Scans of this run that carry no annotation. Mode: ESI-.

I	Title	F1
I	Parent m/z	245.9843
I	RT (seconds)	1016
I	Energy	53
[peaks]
61.988 1000
//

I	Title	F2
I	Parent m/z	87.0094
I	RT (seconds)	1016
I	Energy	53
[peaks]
61.782 485
65.036 452
87.010 1000
//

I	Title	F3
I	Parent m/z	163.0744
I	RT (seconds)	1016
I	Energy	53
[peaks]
57.967 220
61.988 1000
72.034 258
100.058 689
163.075 684
//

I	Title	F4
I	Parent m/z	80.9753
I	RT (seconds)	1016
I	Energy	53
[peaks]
56.465 1000
59.566 885
72.379 921
78.239 938
//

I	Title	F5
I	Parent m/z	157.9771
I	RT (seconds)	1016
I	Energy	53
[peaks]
52.055 44
61.988 1000
65.495 56
76.588 51
78.754 55
141.650 51
//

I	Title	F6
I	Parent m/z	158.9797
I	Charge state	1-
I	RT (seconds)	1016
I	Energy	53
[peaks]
61.924 43
61.988 1000
79.056 48
91.989 58
91.993 85
103.990 67
//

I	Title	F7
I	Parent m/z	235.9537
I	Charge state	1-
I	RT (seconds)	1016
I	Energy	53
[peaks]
60.915 81
61.988 1000
74.106 94
182.004 102
//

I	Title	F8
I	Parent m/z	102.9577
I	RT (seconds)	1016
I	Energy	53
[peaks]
53.340 669
53.465 586
61.988 1000
66.718 676
68.583 789
69.615 651
74.385 684
82.176 789
84.100 768
//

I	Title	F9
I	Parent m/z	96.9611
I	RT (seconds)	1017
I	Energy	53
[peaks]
78.959 393
79.958 275
91.991 63
96.961 1000
//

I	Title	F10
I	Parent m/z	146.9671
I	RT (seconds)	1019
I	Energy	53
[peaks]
61.988 1000
//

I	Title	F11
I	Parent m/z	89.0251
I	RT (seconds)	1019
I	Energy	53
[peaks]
59.014 43
66.701 30
89.025 1000
//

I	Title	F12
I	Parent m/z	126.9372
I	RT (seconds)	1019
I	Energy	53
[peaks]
54.240 32
68.480 38
82.947 1000
91.993 54
102.669 44
112.396 46
122.410 39
//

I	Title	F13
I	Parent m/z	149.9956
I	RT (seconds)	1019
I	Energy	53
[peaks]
60.929 641
65.082 693
91.992 1000
149.995 940
//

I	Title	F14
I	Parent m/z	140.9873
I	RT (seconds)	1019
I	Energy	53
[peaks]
51.894 873
68.996 1000
69.594 860
85.426 870
89.043 938
//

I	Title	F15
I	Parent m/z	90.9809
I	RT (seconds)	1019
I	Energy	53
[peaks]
53.805 1000
//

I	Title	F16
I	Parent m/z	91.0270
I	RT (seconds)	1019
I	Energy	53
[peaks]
53.787 712
54.300 825
54.327 757
57.124 983
84.242 906
86.693 906
91.025 1000
//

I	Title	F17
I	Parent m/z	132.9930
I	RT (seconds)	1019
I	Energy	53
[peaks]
54.064 120
68.996 1000
112.987 126
//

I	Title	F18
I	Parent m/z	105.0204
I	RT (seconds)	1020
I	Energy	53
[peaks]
53.125 81
54.046 91
59.014 1000
70.365 81
74.341 87
//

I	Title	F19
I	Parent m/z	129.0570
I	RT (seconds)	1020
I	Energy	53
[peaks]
50.078 99
66.919 79
84.944 1000
107.058 105
//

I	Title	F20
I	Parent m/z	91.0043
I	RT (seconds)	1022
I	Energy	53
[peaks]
62.282 832
67.512 861
73.713 989
88.502 1000
//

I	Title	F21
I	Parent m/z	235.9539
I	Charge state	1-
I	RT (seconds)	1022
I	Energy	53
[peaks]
61.988 1000
//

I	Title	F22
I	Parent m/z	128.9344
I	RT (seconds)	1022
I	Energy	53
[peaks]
80.605 90
83.676 84
84.944 1000
91.992 186
121.507 100
//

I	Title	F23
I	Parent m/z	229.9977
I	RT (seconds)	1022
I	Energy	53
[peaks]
61.989 56
63.954 48
68.996 1000
69.999 405
112.988 159
113.991 111
195.105 56
//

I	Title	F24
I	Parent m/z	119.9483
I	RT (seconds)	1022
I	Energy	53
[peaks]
50.842 62
51.189 63
61.988 1000
91.990 122
91.995 71
114.295 80
//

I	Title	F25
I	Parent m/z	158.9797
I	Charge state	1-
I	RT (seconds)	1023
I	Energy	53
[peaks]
65.074 409
68.996 900
77.062 332
91.992 1000
102.990 573
130.986 694
139.060 445
//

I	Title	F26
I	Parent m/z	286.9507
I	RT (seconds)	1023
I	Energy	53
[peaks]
68.290 123
68.996 1000
83.846 127
112.987 148
125.584 129
127.720 117
130.761 142
214.915 422
//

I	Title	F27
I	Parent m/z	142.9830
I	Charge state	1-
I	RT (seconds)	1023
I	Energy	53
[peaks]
55.532 350
64.808 323
75.009 403
91.992 1000
104.594 426
136.494 398
//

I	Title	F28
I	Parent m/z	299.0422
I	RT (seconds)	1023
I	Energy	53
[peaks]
68.996 769
70.081 749
87.926 1000
91.101 764
124.978 773
201.979 739
209.048 942
//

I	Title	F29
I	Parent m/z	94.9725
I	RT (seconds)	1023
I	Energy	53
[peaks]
61.277 895
66.206 979
79.063 923
82.053 912
91.663 1000
//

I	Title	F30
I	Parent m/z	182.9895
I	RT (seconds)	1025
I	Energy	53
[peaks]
68.996 1000
112.987 260
//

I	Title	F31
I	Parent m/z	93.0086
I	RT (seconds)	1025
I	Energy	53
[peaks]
53.640 677
60.620 923
65.015 992
80.267 834
83.206 838
93.010 1000
//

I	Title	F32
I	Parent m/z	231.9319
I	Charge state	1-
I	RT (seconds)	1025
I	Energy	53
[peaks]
61.988 1000
93.897 237
99.927 954
119.030 245
//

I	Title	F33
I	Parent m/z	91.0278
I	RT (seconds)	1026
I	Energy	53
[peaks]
53.551 913
54.602 843
55.407 1000
62.967 969
72.351 962
//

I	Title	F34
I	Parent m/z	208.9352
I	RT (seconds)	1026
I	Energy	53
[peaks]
68.996 1000
77.071 239
91.993 673
128.914 275
152.109 325
//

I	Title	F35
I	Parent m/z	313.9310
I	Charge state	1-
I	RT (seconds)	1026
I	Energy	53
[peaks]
56.893 55
61.988 1000
66.081 46
195.021 60
299.363 59
//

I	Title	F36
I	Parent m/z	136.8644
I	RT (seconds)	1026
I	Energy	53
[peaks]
65.969 134
91.990 211
93.036 448
136.864 1000
//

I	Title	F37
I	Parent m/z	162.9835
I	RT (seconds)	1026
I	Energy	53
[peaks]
61.988 1000
66.961 188
100.058 563
145.052 251
//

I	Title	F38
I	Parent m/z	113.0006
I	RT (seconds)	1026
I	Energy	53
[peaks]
68.996 1000
//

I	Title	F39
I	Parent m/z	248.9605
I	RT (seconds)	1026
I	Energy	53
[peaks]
77.886 584
91.989 1000
91.994 835
92.104 707
217.157 774
230.071 738
//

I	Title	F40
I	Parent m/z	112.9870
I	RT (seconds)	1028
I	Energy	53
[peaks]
68.996 1000
112.987 38
//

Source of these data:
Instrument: Thermo Q Exactive Orbitrap
Run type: blank
Title: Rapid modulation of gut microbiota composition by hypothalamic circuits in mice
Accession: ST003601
